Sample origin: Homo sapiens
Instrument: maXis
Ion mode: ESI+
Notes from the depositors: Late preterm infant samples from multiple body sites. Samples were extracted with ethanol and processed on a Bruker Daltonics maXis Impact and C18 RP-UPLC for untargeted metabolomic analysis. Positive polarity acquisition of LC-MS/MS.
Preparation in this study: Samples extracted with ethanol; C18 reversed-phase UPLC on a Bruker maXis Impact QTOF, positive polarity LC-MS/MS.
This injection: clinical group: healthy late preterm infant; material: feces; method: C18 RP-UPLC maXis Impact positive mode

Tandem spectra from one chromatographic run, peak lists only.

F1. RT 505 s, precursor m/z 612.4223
m/z (Th),norm. int.
117.093,8
179.071,4
283.273,7
315.101,7
317.177,5
337.110,11
389.174,9
389.256,6
561.256,4
609.346,77
609.425,11
609.918,5
610.216,4
610.350,37
610.445,4
612.423,100

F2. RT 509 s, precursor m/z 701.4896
m/z (Th),norm. int.
184.076,37
365.141,3
542.444,2
699.512,2
701.488,100

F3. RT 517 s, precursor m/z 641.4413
m/z (Th),norm. int.
117.091,3
157.102,2
175.135,4
227.130,3
303.144,5
305.159,3
313.201,4
325.196,7
326.200,3
337.107,7
448.302,3
621.419,3
638.406,3
638.449,2
639.384,3
639.425,5
639.471,3
641.443,100

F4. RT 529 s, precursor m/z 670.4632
m/z (Th),norm. int.
117.093,3
175.133,3
186.128,2
233.182,2
312.305,2
365.141,1
389.250,2
505.338,5
563.389,2
631.169,2
632.167,1
667.442,1
667.499,3
668.458,2
668.499,3
670.464,100

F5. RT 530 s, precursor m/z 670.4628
m/z (Th),norm. int.
117.091,2
133.086,2
175.137,3
233.179,2
255.162,1
313.198,1
337.109,3
389.258,2
447.299,2
505.339,2
563.386,2
621.423,2
650.615,2
667.413,1
667.453,1
667.512,3
668.526,1
670.464,100

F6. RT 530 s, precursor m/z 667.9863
m/z (Th),norm. int.
108.088,7
117.092,18
157.104,11
175.133,13
233.176,12
312.291,19
325.204,7
365.142,8
389.252,15
447.295,11
505.339,8
524.510,100
525.504,45
526.511,7
563.380,9
650.614,9
665.455,9
665.495,15

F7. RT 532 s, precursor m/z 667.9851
m/z (Th),norm. int.
117.093,8
175.135,5
215.149,3
280.266,3
294.285,4
311.303,3
312.291,11
313.204,4
337.108,3
365.138,5
505.327,4
506.506,6
524.509,100
525.512,35
526.511,6
563.376,4
650.611,4
665.488,5

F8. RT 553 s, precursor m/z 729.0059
m/z (Th),norm. int.
117.092,6
175.134,3
184.074,9
389.257,2
447.298,5
505.342,4
563.371,4
621.425,3
679.468,3
725.505,24
725.836,37
726.088,2
726.169,17
726.511,14
726.843,5
727.170,3
727.503,5
729.006,100

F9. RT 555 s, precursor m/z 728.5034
m/z (Th),norm. int.
117.092,2
175.134,2
184.075,5
331.212,2
337.107,6
389.254,4
447.291,4
505.334,3
563.378,3
621.425,2
679.469,2
725.408,2
725.505,18
725.835,18
726.172,14
726.510,8
726.840,3
728.504,100

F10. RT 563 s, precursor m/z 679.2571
m/z (Th),norm. int.
184.076,6
337.108,46
338.111,11
365.138,100
366.141,25
367.146,4
538.523,30
539.525,13

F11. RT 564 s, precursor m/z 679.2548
m/z (Th),norm. int.
184.075,8
337.107,46
338.109,9
365.139,100
366.144,19
538.525,33
539.526,12

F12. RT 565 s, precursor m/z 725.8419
m/z (Th),norm. int.
117.092,7
184.076,6
186.125,4
233.175,4
380.250,5
389.254,7
409.266,5
438.292,8
447.294,9
467.308,5
496.329,5
554.374,4
563.380,4
568.499,11
621.415,4
679.476,5
723.395,16
725.839,100

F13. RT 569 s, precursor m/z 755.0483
m/z (Th),norm. int.
99.078,11
117.092,30
157.104,14
175.134,22
184.075,100
186.124,18
233.178,14
331.212,13
365.139,10
389.257,17
447.294,22
505.334,15
563.377,22
564.380,14
621.423,21
679.459,22
680.470,10
737.503,20

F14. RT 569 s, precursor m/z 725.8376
m/z (Th),norm. int.
117.092,4
184.075,4
313.200,4
351.227,4
380.248,6
409.268,6
438.289,5
447.289,4
467.309,3
496.333,9
496.836,4
505.335,4
525.357,4
563.381,4
583.399,4
621.422,4
679.464,6
725.838,100

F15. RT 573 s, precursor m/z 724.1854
m/z (Th),norm. int.
117.091,58
175.134,94
184.076,88
186.124,69
351.227,65
380.253,62
389.253,81
409.273,75
438.292,100
447.299,75
467.312,96
496.330,68
505.338,69
525.356,94
554.377,54
621.419,95
679.461,86
721.495,59

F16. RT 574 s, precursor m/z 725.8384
m/z (Th),norm. int.
117.092,5
175.135,4
186.125,4
371.242,4
389.252,6
409.269,4
409.769,4
438.294,9
438.797,6
447.295,6
467.310,5
496.336,5
505.336,6
525.358,5
554.380,4
621.424,6
679.464,5
725.839,100

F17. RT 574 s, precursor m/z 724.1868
m/z (Th),norm. int.
99.081,63
117.091,93
157.120,47
184.073,71
186.127,41
313.204,48
380.250,87
409.264,63
409.769,43
438.291,95
447.295,100
467.311,63
467.814,43
496.841,47
525.350,45
621.416,56
679.462,85
721.484,41

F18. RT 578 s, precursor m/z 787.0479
m/z (Th),norm. int.
117.093,4
157.124,4
175.134,5
184.074,22
186.124,2
260.238,3
371.244,2
389.254,5
447.296,5
505.339,5
563.378,6
621.426,3
679.467,4
680.469,3
737.508,4
784.572,3
785.539,7
787.048,100

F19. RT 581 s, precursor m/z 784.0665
m/z (Th),norm. int.
115.076,13
117.090,24
157.104,23
157.124,20
175.134,35
184.075,100
186.126,19
233.175,18
389.254,22
447.296,45
505.336,35
563.378,42
564.377,13
621.419,26
679.462,26
680.481,12
725.847,11
737.503,21

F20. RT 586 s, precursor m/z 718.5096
m/z (Th),norm. int.
117.091,9
184.073,8
252.269,23
264.270,100
265.272,18
282.281,13
380.249,8
389.251,9
409.269,16
438.292,14
447.297,10
467.314,9
496.333,9
506.497,13
518.495,33
525.349,8
536.506,21
698.563,9

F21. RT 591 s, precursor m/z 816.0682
m/z (Th),norm. int.
117.092,7
157.105,3
175.135,3
186.125,3
233.179,3
331.209,2
337.110,4
389.257,4
447.296,6
505.336,3
506.340,2
563.380,6
621.422,5
679.464,4
680.461,2
737.514,2
814.559,9
816.068,100

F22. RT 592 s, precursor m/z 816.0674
m/z (Th),norm. int.
117.091,4
157.105,2
175.132,3
186.124,3
233.172,2
244.168,2
389.254,4
390.257,2
447.291,4
505.341,4
563.379,5
564.379,2
621.416,4
622.421,2
679.466,4
737.507,2
814.560,13
816.070,100

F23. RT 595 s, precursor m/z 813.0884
m/z (Th),norm. int.
99.082,37
115.078,66
117.093,45
157.123,50
175.137,42
184.078,46
233.175,48
302.215,35
389.255,48
447.292,59
505.334,100
563.384,55
621.420,36
652.590,33
679.465,44
680.466,39
737.512,30
795.543,57

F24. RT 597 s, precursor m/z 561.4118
m/z (Th),norm. int.
115.965,4
282.281,4
310.307,4
559.405,9
561.416,100

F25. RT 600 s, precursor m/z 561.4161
m/z (Th),norm. int.
249.119,2
262.255,2
275.127,4
337.103,2
559.404,7
561.414,100

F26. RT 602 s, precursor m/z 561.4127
m/z (Th),norm. int.
149.058,4
262.254,12
264.266,4
275.124,8
282.279,9
310.311,6
337.107,5
559.397,10
561.414,100

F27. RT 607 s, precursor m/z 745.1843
m/z (Th),norm. int.
117.093,8
262.257,6
389.252,8
409.271,8
429.288,5
438.290,9
447.292,6
467.308,11
496.329,8
505.343,7
525.353,9
554.374,5
563.380,6
612.414,4
621.416,6
679.464,8
737.505,5
745.185,100

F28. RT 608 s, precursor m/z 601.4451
m/z (Th),norm. int.
315.157,3
317.174,100
318.177,18
319.183,5
411.365,84
412.367,32
413.372,5
601.447,36

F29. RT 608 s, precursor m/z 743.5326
m/z (Th),norm. int.
117.092,56
186.123,48
233.175,44
380.247,43
409.268,86
438.293,89
438.790,49
447.293,56
467.308,100
467.819,37
496.325,55
496.835,38
505.340,67
525.356,68
554.373,47
621.425,57
679.466,80
737.513,58

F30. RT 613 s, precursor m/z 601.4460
m/z (Th),norm. int.
315.160,6
317.175,100
318.178,18
319.187,11
411.366,37
412.364,13
599.429,5
601.446,30

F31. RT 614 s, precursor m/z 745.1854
m/z (Th),norm. int.
117.092,7
175.135,4
380.247,4
409.267,8
438.294,9
438.796,6
447.291,7
467.312,9
467.811,4
496.332,7
496.829,5
505.336,4
525.354,7
563.384,5
621.418,5
679.465,5
737.505,5
745.185,100

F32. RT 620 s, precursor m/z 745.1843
m/z (Th),norm. int.
99.082,5
117.093,7
175.133,5
186.125,5
380.250,6
389.253,5
438.291,7
447.292,8
467.309,8
467.819,6
496.331,4
505.338,7
525.355,6
563.377,5
603.412,5
679.469,5
737.509,8
745.185,100

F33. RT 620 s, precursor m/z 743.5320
m/z (Th),norm. int.
117.091,55
371.239,48
380.249,74
389.254,60
409.270,99
438.293,95
447.298,53
467.308,56
496.334,71
496.830,57
505.335,71
525.350,61
525.857,61
554.378,52
563.383,69
621.422,65
679.466,87
737.503,100

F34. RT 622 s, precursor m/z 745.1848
m/z (Th),norm. int.
157.122,5
380.247,5
389.248,7
409.266,9
438.287,9
438.790,5
447.295,11
467.311,9
467.809,5
496.335,10
505.333,7
525.355,8
554.378,5
563.376,4
621.423,7
679.468,5
737.508,9
745.184,100

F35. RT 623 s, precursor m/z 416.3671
m/z (Th),norm. int.
149.059,5
150.067,24
151.076,100
152.081,12
177.092,3
191.108,21
416.367,34

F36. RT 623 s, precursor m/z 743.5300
m/z (Th),norm. int.
117.092,81
175.132,70
313.199,72
371.242,56
380.249,66
389.251,79
409.270,97
409.771,52
438.288,100
447.299,58
467.317,84
496.331,71
525.353,67
563.378,59
583.393,52
621.415,57
679.458,67
737.508,88

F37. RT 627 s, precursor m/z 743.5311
m/z (Th),norm. int.
115.076,52
117.091,66
203.094,45
371.249,53
380.241,58
389.254,93
409.272,100
438.288,71
438.792,70
447.294,91
467.811,43
496.333,44
505.333,51
525.362,42
583.396,64
621.423,61
679.464,66
737.506,62

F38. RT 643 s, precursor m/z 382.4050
m/z (Th),norm. int.
115.966,5
130.125,6
382.406,100

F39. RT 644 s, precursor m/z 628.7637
m/z (Th),norm. int.
117.091,4
174.072,6
203.096,5
232.118,5
233.176,4
313.197,5
317.171,8
331.211,6
389.253,6
447.290,7
467.307,4
505.343,5
563.377,8
621.415,7
622.449,4
625.500,8
626.518,8
628.764,100

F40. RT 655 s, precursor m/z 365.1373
m/z (Th),norm. int.
243.099,12
365.138,100

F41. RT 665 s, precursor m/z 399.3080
m/z (Th),norm. int.
115.966,7
396.417,14
397.292,5
397.427,10
399.312,100

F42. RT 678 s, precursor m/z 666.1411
m/z (Th),norm. int.
117.090,38
186.125,31
371.243,52
380.253,35
389.255,47
409.266,100
438.293,53
447.293,32
467.310,46
467.809,44
495.267,29
496.327,37
505.341,54
563.378,63
583.413,32
621.417,65
663.468,44
664.464,41

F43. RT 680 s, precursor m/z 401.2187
m/z (Th),norm. int.
115.965,28
116.973,12
147.118,32
191.146,23
208.041,11
248.069,21
264.102,32
266.096,8
271.110,17
325.149,17
344.666,12
345.663,11
352.680,100
353.181,41
353.678,39
354.174,9
354.680,10
399.311,78

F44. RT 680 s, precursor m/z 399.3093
m/z (Th),norm. int.
115.964,11
116.971,7
133.971,9
147.118,21
191.148,12
208.040,8
246.098,8
248.072,18
250.067,9
264.102,19
265.107,7
271.109,11
325.150,7
352.679,100
353.182,30
353.678,11
397.291,7
399.309,78

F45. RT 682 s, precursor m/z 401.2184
m/z (Th),norm. int.
115.964,25
116.973,12
117.961,9
133.974,14
147.118,11
191.143,18
208.039,7
248.069,25
250.066,11
264.103,18
266.104,9
271.110,12
344.663,13
352.681,67
353.181,29
353.677,22
354.177,12
399.311,100

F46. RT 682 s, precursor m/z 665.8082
m/z (Th),norm. int.
117.092,18
174.076,17
175.132,23
233.175,18
438.296,38
439.205,30
447.289,25
448.290,21
467.305,24
495.268,100
496.276,39
551.337,42
552.336,25
563.377,21
607.395,41
608.393,34
621.419,22
663.465,38

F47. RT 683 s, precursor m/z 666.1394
m/z (Th),norm. int.
115.076,20
117.089,32
157.106,18
380.250,33
409.271,25
438.291,27
439.205,24
495.268,100
496.268,27
496.339,22
506.334,22
525.349,21
551.335,80
552.328,23
563.368,28
607.388,23
608.391,18
663.468,62

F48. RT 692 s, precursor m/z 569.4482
m/z (Th),norm. int.
115.966,5
236.238,10
252.264,6
264.269,100
265.273,18
282.278,14
283.284,6
285.245,6

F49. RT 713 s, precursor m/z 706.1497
m/z (Th),norm. int.
186.123,4
331.213,4
365.136,69
366.139,14
438.281,5
447.288,9
496.339,6
505.334,6
525.345,7
612.420,5
706.151,100

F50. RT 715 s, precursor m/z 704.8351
m/z (Th),norm. int.
117.092,9
175.135,7
186.123,16
233.175,7
365.138,100
366.139,20
389.253,7
409.267,13
438.292,9
447.290,14
467.312,16
467.814,10
468.313,7
496.328,10
505.337,13
563.384,8
621.422,17
679.461,15

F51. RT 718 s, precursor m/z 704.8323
m/z (Th),norm. int.
117.090,8
186.125,9
342.221,8
365.137,100
366.140,16
371.235,8
380.245,13
389.249,9
409.776,8
410.269,8
438.291,12
447.296,13
467.310,11
525.345,7
554.377,7
563.371,7
583.399,10
679.464,8
